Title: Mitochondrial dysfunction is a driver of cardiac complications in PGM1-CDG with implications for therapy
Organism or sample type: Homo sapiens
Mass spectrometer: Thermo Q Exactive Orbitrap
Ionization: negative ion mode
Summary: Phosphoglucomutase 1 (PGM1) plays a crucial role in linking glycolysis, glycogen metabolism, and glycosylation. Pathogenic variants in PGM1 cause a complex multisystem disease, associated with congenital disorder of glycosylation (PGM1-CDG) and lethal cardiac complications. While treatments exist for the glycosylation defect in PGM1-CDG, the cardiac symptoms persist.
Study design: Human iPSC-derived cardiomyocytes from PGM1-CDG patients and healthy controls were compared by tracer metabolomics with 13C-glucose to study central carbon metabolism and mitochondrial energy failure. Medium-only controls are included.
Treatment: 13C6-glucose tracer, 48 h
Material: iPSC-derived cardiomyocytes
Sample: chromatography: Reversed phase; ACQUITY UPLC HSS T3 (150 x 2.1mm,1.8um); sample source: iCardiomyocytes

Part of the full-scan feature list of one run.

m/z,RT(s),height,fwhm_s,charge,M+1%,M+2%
132.943,1459,7.2e5,181,-,-,-
439.282,1459,6.7e5,24,1,30,-
284.103,1459,6.1e5,17,-,-,-
310.238,1459,4.4e5,9,-,-,-
308.147,1459,1.6e7,34,-,-,-
469.292,1459,5.0e6,10,1,24,4
453.279,1459,1.0e6,3,-,-,-
491.274,1459,9.5e5,9,-,-,-
526.359,1459,7.8e5,11,-,-,-
470.332,1459,6.2e5,9,-,-,-
229.155,1459,5.3e5,16,-,-,-
628.283,1459,4.4e5,33,-,-,-
226.139,1460,8.5e6,6,-,-,-
385.270,1460,1.7e6,26,-,-,-
262.121,1460,1.3e6,18,1,24,-
541.350,1460,9.0e5,25,-,-,-
401.266,1460,6.0e5,26,-,-,-
210.142,1460,5.7e5,14,-,-,-
524.371,1460,5.6e5,26,-,-,-
98.939,1460,5.1e5,93,-,-,-
226.608,1460,4.7e5,4,-,-,-
227.142,1460,4.7e6,5,-,-,-
324.121,1460,1.4e6,16,-,-,-
73.027,1460,7.5e5,6,-,-,-
439.318,1460,6.0e5,14,-,-,-
586.335,1460,4.9e5,6,-,-,-
117.925,1460,4.4e5,29,-,-,-
724.412,1461,4.1e6,14,1,37,10
326.070,1461,3.2e6,12,1,11,-
309.151,1461,2.4e6,30,-,-,-
525.355,1461,2.2e6,43,-,-,-
73.031,1461,1.1e6,6,-,-,-
386.254,1461,7.0e5,25,-,-,-
436.318,1461,6.7e5,18,-,-,-
508.340,1461,6.2e5,9,-,-,-
481.292,1461,5.9e5,19,-,-,-
77.674,1461,5.7e5,11,-,-,-
429.261,1461,5.2e5,18,-,-,-
509.324,1461,4.5e5,22,-,-,-
128.108,1461,6.8e6,14,-,-,-
182.155,1461,3.7e6,15,-,-,-
126.129,1461,2.7e6,6,-,-,-
437.223,1461,2.0e6,11,-,-,-
227.154,1461,1.1e6,13,-,-,-
380.078,1461,5.9e5,17,-,-,-
99.009,1461,4.9e5,25,-,-,-
100.934,1462,1.0e7,174,-,-,-
284.150,1462,1.0e6,18,-,-,-
225.157,1462,5.0e5,6,-,-,-
468.345,1462,4.4e5,5,-,-,-
510.392,1463,1.1e6,15,-,-,-
493.329,1463,9.4e5,26,-,-,-
468.316,1463,7.9e5,18,-,-,-
226.608,1463,7.5e5,7,-,-,-
453.318,1463,6.0e5,13,-,-,-
210.143,1463,1.5e6,5,-,-,-
521.324,1463,8.8e5,15,-,-,-
170.115,1463,4.4e5,5,-,-,-
226.154,1464,2.3e6,15,1,13,-
453.281,1464,1.0e6,5,-,-,-
183.159,1464,5.6e5,13,-,-,-
557.283,1464,5.5e5,21,-,-,-
226.140,1464,9.6e6,5,-,-,-
225.684,1464,7.4e5,7,-,-,-
264.118,1464,4.5e5,15,-,-,-
226.139,1465,1.1e7,13,-,-,-
467.313,1465,2.4e6,21,-,-,-
210.155,1465,2.0e6,7,-,-,-
126.129,1465,2.6e6,4,-,-,-
555.330,1465,4.7e5,19,-,-,-
210.144,1466,2.6e6,5,-,-,-
124.041,1466,6.0e5,4,-,-,-
258.171,1467,1.5e6,14,1,16,-
286.166,1467,1.4e6,65,-,-,-
226.235,1467,9.0e5,11,-,-,-
124.040,1467,6.3e5,16,-,-,-
129.111,1467,5.3e5,17,-,-,-
258.134,1467,5.0e6,13,1,17,-
147.030,1467,7.7e5,6,-,-,-
386.274,1467,5.1e5,19,-,-,-
421.307,1467,5.0e5,10,-,-,-
210.146,1468,2.4e6,15,-,-,-
126.129,1468,2.0e6,8,-,-,-
210.155,1468,2.8e6,10,-,-,-
271.174,1468,6.3e5,25,-,-,-
973.541,1468,6.2e5,16,-,-,-
358.096,1468,4.6e5,14,-,-,-
101.025,1469,4.8e6,59,1,8,-
450.235,1469,7.0e5,23,-,-,-
468.308,1469,6.4e5,10,-,-,-
590.382,1469,5.1e5,6,-,-,-
243.123,1469,4.4e5,19,-,-,-
526.387,1469,4.4e5,43,-,-,-
226.139,1469,7.5e6,7,-,-,-
226.055,1469,1.2e6,4,-,-,-
246.126,1469,7.1e5,18,-,-,-
508.348,1469,5.5e5,14,-,-,-
227.142,1470,3.8e6,6,-,-,-
294.132,1470,1.1e6,39,-,-,-
336.142,1470,5.3e5,23,-,-,-
210.139,1470,4.4e5,17,-,-,-
566.455,1471,9.3e5,29,-,-,-
212.157,1471,3.3e6,19,-,-,-
226.236,1471,5.7e5,5,-,-,-
301.176,1471,4.7e5,16,-,-,-
210.160,1472,5.8e5,6,-,-,-
124.040,1472,5.1e5,21,-,-,-
252.124,1473,6.2e5,17,-,-,-
390.151,1473,1.2e6,41,-,-,-
351.265,1473,5.6e5,14,-,-,-
200.129,1474,3.4e6,14,1,12,-
292.153,1474,9.7e5,16,-,-,-
213.133,1475,4.6e5,58,-,-,-
338.270,1475,6.0e5,16,-,-,-
210.157,1476,1.2e6,12,1,24,-
497.324,1476,5.4e5,28,-,-,-
285.263,1479,3.3e6,17,1,8,-
481.329,1479,6.0e5,13,-,-,-
359.226,1479,4.6e5,17,-,-,-
313.213,1480,1.3e6,40,1,18,-
574.387,1480,1.2e6,12,1,34,-
225.113,1480,4.4e5,17,-,-,-
539.335,1480,8.4e5,34,-,-,-
147.030,1480,6.2e5,17,-,-,-
212.166,1481,4.3e6,21,1,13,-
347.233,1481,1.1e6,13,1,23,-
471.308,1481,8.2e5,13,-,-,-
209.166,1481,7.3e5,80,-,-,-
142.124,1481,5.5e6,13,-,-,-
251.176,1481,1.7e6,15,1,14,-
191.108,1483,7.8e5,14,-,-,-
196.098,1483,5.4e5,49,-,-,-
509.361,1484,4.9e6,13,1,29,-
342.228,1484,1.0e7,15,1,20,-
266.140,1484,8.7e5,44,-,-,-
312.127,1485,1.9e6,12,1,17,-
240.124,1485,1.2e6,25,-,-,-
370.187,1485,4.8e5,21,-,-,-
227.129,1485,1.7e7,12,1,12,-
116.929,1485,1.1e7,41,-,-,-
183.139,1485,1.5e6,12,-,-,-
156.106,1485,5.4e5,10,-,-,-
310.166,1486,1.7e6,18,1,17,-
143.127,1486,4.5e5,13,-,-,-
454.282,1487,7.4e5,10,-,-,-
283.174,1487,4.6e5,32,-,-,-
537.319,1487,4.5e5,14,-,-,-
140.145,1487,4.6e5,13,-,-,-
184.134,1488,5.2e6,13,1,12,-
166.124,1488,8.5e5,13,-,-,-
320.163,1488,5.2e5,14,-,-,-
237.161,1488,5.1e5,18,-,-,-
229.144,1489,1.1e7,13,1,13,-
285.182,1489,5.9e5,16,-,-,-
456.297,1489,5.1e5,16,-,-,-
340.285,1489,5.0e5,21,-,-,-
340.139,1489,5.0e5,11,-,-,-
116.929,1489,1.1e7,3,-,-,-
344.207,1489,3.4e6,19,1,21,-
511.340,1489,2.6e6,22,1,30,-
330.192,1489,6.0e5,36,-,-,-
99.009,1489,4.6e5,11,-,-,-
510.392,1490,1.8e6,13,1,37,-
319.215,1491,6.3e5,16,-,-,-
343.259,1491,1.1e7,15,1,20,-
324.145,1492,6.0e5,9,-,-,-
226.139,1492,1.3e6,14,-,-,-
225.161,1492,4.9e5,16,-,-,-
238.109,1493,9.4e5,12,-,-,-
116.929,1493,1.0e7,5,-,-,-
289.165,1493,7.9e5,34,-,-,-
411.123,1493,4.4e5,12,-,-,-
242.176,1494,5.5e6,15,-,-,-
283.239,1494,2.2e6,17,-,-,-
238.145,1495,1.9e6,24,-,-,-
312.181,1495,3.9e6,22,1,16,-
199.134,1495,1.0e6,20,-,-,-
209.118,1495,7.9e5,14,-,-,-
286.239,1495,5.9e5,91,-,-,-
138.093,1495,5.8e5,13,-,-,-
483.308,1495,5.6e5,15,-,-,-
523.340,1496,1.3e6,26,-,-,-
243.179,1496,7.7e5,15,-,-,-
197.118,1496,7.6e5,25,-,-,-
303.192,1496,6.9e5,25,-,-,-
243.171,1496,2.4e6,13,1,17,-
296.150,1497,1.1e6,13,1,18,-
142.088,1497,7.5e5,80,-,-,-
210.146,1497,8.2e5,15,-,-,-
100.934,1498,8.4e6,3,-,-,-
236.096,1498,8.1e5,11,-,-,-
352.158,1498,5.0e5,44,-,-,-
356.207,1499,2.7e6,27,1,21,-
213.150,1499,1.2e6,15,-,-,-
298.166,1500,1.1e6,34,-,-,-
116.929,1501,1.0e7,6,-,-,-
256.119,1501,6.5e5,17,-,-,-
222.150,1501,1.3e6,31,-,-,-
228.160,1502,1.4e7,26,1,13,-
268.155,1503,5.1e6,13,1,14,-
226.140,1504,5.6e5,3,-,-,-
116.929,1504,1.1e7,2,-,-,-
132.924,1504,4.9e6,62,-,-,-
227.177,1504,2.5e6,42,1,14,-
272.187,1504,2.0e6,70,-,-,-
507.345,1504,1.6e6,54,-,-,-
258.171,1504,1.1e6,16,-,-,-
147.030,1505,6.5e5,179,-,-,-
407.255,1505,6.2e5,15,-,-,-
256.155,1505,1.2e7,14,1,13,-
347.233,1505,1.7e6,14,1,20,-
304.176,1505,4.9e5,21,-,-,-
574.387,1506,7.6e5,11,1,32,-
354.191,1507,2.4e6,11,1,17,-
223.095,1508,4.3e6,14,1,14,-
225.150,1508,1.0e6,15,-,-,-
254.176,1508,6.1e6,17,-,-,-
367.296,1509,1.3e6,14,1,24,-
255.171,1509,6.1e5,15,-,-,-
199.145,1510,4.8e5,15,-,-,-
187.134,1511,5.1e5,15,-,-,-
226.151,1511,4.6e5,15,-,-,-
116.921,1512,4.6e6,58,-,-,-
522.356,1512,2.0e6,11,1,30,-
255.180,1512,9.4e5,14,-,-,-
369.275,1512,5.6e5,21,-,-,-
295.202,1513,1.3e7,13,1,17,-
303.229,1513,2.4e6,14,-,-,-
239.177,1513,1.3e6,14,-,-,-
183.139,1513,1.3e6,17,-,-,-
160.106,1513,6.0e5,149,-,-,-
285.218,1513,5.9e5,16,-,-,-
290.197,1513,4.5e5,34,-,-,-
116.929,1516,1.0e7,9,-,-,-
100.934,1516,8.7e6,22,-,-,-
155.002,1516,1.4e6,224,-,-,-
298.275,1516,5.6e5,15,-,-,-
284.150,1516,2.0e6,9,1,15,-
153.092,1516,1.1e6,28,-,-,-
201.150,1516,8.7e5,10,-,-,-
208.101,1516,7.1e5,9,-,-,-
284.187,1517,2.8e6,29,1,17,-
210.145,1517,6.8e5,23,-,-,-
295.155,1517,6.5e5,12,-,-,-
214.181,1518,1.8e6,334,-,-,-
302.233,1518,4.4e5,14,-,-,-
340.212,1519,6.5e6,18,1,19,-
209.106,1519,1.2e6,10,-,-,-
143.108,1519,1.3e7,14,1,8,-
220.134,1520,4.9e5,51,-,-,-
225.111,1520,4.4e5,12,-,-,-
241.192,1522,1.2e6,13,-,-,-
151.077,1522,6.8e5,13,-,-,-
378.189,1522,4.6e5,13,-,-,-
328.249,1522,5.8e5,12,-,-,-
296.186,1523,1.2e7,18,1,15,1
297.218,1523,1.8e6,28,1,16,-
301.213,1523,1.5e6,14,1,16,-
207.150,1523,1.4e6,16,1,17,-
98.061,1523,4.3e6,39,-,-,-
303.192,1523,1.9e6,17,1,15,-
243.171,1523,1.8e6,17,1,13,-
411.323,1523,1.1e6,14,1,29,-
293.187,1523,6.2e5,17,-,-,-
277.192,1523,4.7e5,19,-,-,-
425.338,1524,1.4e7,13,1,26,3
288.181,1524,5.8e6,63,1,16,-
312.127,1524,1.6e6,11,1,15,-
507.418,1524,4.4e5,11,-,-,-
341.208,1524,4.4e5,22,-,-,-
226.181,1525,2.1e6,28,1,14,-
219.143,1525,6.9e5,221,-,-,-
469.329,1526,7.7e5,11,-,-,-
521.361,1526,7.1e5,10,-,-,-
536.371,1526,7.1e5,10,-,-,-
606.486,1526,4.9e5,10,-,-,-
539.371,1526,4.5e5,13,-,-,-
322.163,1527,3.6e6,13,1,17,-
481.329,1527,3.2e6,8,1,27,-
467.313,1527,2.3e6,12,1,33,-
154.124,1527,9.8e5,10,-,-,-
537.356,1527,7.4e5,9,1,27,-
503.311,1527,7.3e5,9,1,40,-
489.295,1527,6.5e5,11,-,-,-
73.030,1527,4.9e6,5,-,-,-
268.192,1527,4.4e6,18,-,-,-
184.171,1527,2.4e6,12,1,11,-
171.122,1527,1.1e6,12,-,-,-
236.202,1527,7.6e5,10,-,-,-
498.356,1528,1.9e6,9,1,25,-
413.302,1528,1.7e6,13,-,-,-
484.340,1528,1.0e6,13,1,30,-
399.287,1528,8.4e5,18,-,-,-
253.145,1528,4.4e5,24,-,-,-
119.035,1529,4.9e6,277,-,-,-
171.151,1529,1.6e6,14,-,-,-
266.176,1530,7.5e6,87,1,16,-
317.208,1530,2.1e6,16,1,17,-
269.195,1530,6.7e5,17,-,-,-
342.192,1530,6.6e5,64,-,-,-
210.114,1530,6.2e5,39,-,-,-
257.187,1530,4.3e6,15,1,14,-
385.307,1530,1.1e6,21,-,-,-
85.030,1530,9.5e5,26,-,-,-
233.118,1530,9.3e5,13,-,-,-
280.155,1530,7.8e5,50,-,-,-
73.030,1531,3.9e6,3,-,-,-
325.213,1532,1.1e6,32,1,19,-
350.233,1532,1.1e6,12,-,-,-
73.030,1534,4.0e6,5,-,-,-
139.077,1534,1.9e6,17,-,-,-
266.213,1534,5.4e5,12,-,-,-
343.260,1534,1.2e7,18,1,20,-
344.244,1534,1.0e7,19,1,18,-
284.223,1534,7.3e6,21,1,15,-
523.376,1534,3.8e6,7,1,29,-
509.361,1534,3.0e6,18,1,30,-
525.392,1534,1.7e6,7,1,30,-
284.132,1534,1.0e6,13,-,-,-
524.408,1534,8.9e5,10,1,41,-
142.124,1535,6.2e6,19,1,10,-
511.376,1536,1.3e6,18,1,31,-
318.184,1536,9.4e5,21,-,-,-
319.215,1536,6.4e5,18,-,-,-
320.199,1536,4.8e5,24,-,-,-
283.239,1536,3.1e6,17,1,17,-
198.150,1536,2.7e6,22,-,-,-
510.392,1536,7.4e5,19,1,30,-
240.125,1537,4.8e5,18,-,-,-
194.119,1538,5.4e5,82,-,-,-
342.301,1538,1.4e7,14,1,20,2
339.228,1538,1.9e6,14,1,21,-
223.020,1538,1.8e6,173,-,-,-
427.354,1538,4.4e5,17,-,-,-
337.286,1539,1.2e6,20,1,23,-
222.114,1539,7.5e5,22,-,-,-
211.134,1542,1.0e7,15,1,13,-
145.087,1542,1.7e6,119,-,-,-
127.113,1542,4.5e5,20,-,-,-
183.139,1544,1.8e6,20,1,11,-
185.043,1544,4.4e5,228,-,-,-
338.197,1545,7.9e5,22,-,-,-
193.124,1545,5.9e5,14,-,-,-
156.103,1546,1.4e7,79,-,-,-
328.285,1546,1.2e7,15,1,19,-
302.197,1546,1.9e6,17,1,17,-
201.150,1546,1.6e6,11,-,-,-
379.224,1546,4.6e5,13,-,-,-
196.171,1546,1.3e6,13,-,-,-
283.211,1547,5.2e6,26,-,-,-
73.030,1548,3.6e6,6,-,-,-
142.020,1549,1.2e6,225,-,-,-
286.202,1549,1.7e6,37,-,-,-
351.228,1549,5.3e5,14,-,-,-
371.255,1551,2.5e6,16,1,21,-
327.229,1551,2.2e6,17,-,-,-
127.001,1551,1.9e6,221,-,-,-
262.145,1551,6.9e5,13,-,-,-
298.166,1552,1.4e6,14,1,16,-
240.124,1552,5.9e5,57,-,-,-
242.176,1553,1.5e7,14,1,14,-
312.218,1553,2.6e6,18,1,19,-
223.134,1553,8.0e5,11,-,-,-
381.239,1553,4.9e5,87,-,-,-
252.197,1553,1.9e6,27,1,14,-
292.155,1554,1.8e6,12,1,17,-
417.276,1554,4.4e5,12,-,-,-
251.213,1555,1.4e6,22,1,20,-
526.387,1555,6.3e5,11,-,-,-
155.108,1555,4.6e5,17,-,-,-
359.254,1556,2.4e6,16,1,20,-
264.197,1556,3.6e6,22,1,18,-
298.275,1556,1.3e6,27,1,19,-
415.318,1556,7.6e5,31,-,-,-
102.056,1557,2.9e6,14,-,-,-
357.239,1557,1.5e6,35,1,20,-
308.186,1557,1.4e6,18,1,20,-
354.192,1557,1.3e6,16,1,21,-
252.161,1557,1.2e6,81,-,-,-
267.208,1557,8.0e5,31,-,-,-
325.202,1557,1.2e6,14,1,24,-
223.028,1557,5.7e5,12,-,-,-
239.060,1558,2.2e6,13,-,-,-
240.197,1558,7.3e5,17,-,-,-
310.202,1558,1.1e7,13,1,18,-
228.160,1559,6.8e6,17,1,12,-
329.244,1559,3.1e6,15,1,21,-
327.265,1560,7.2e5,13,-,-,-
316.212,1560,1.6e6,20,1,17,-
192.139,1561,3.7e6,20,1,14,-
186.150,1561,7.9e5,29,-,-,-
73.030,1561,3.3e6,24,-,-,-
214.145,1561,1.3e6,51,-,-,-
335.234,1561,1.1e6,37,1,22,-
293.223,1561,6.5e5,14,-,-,-
329.216,1562,8.0e5,29,-,-,-
281.223,1563,4.1e6,17,1,17,-
281.187,1563,5.3e5,39,-,-,-
116.929,1564,9.4e6,21,-,-,-
334.249,1564,7.5e6,13,1,18,-
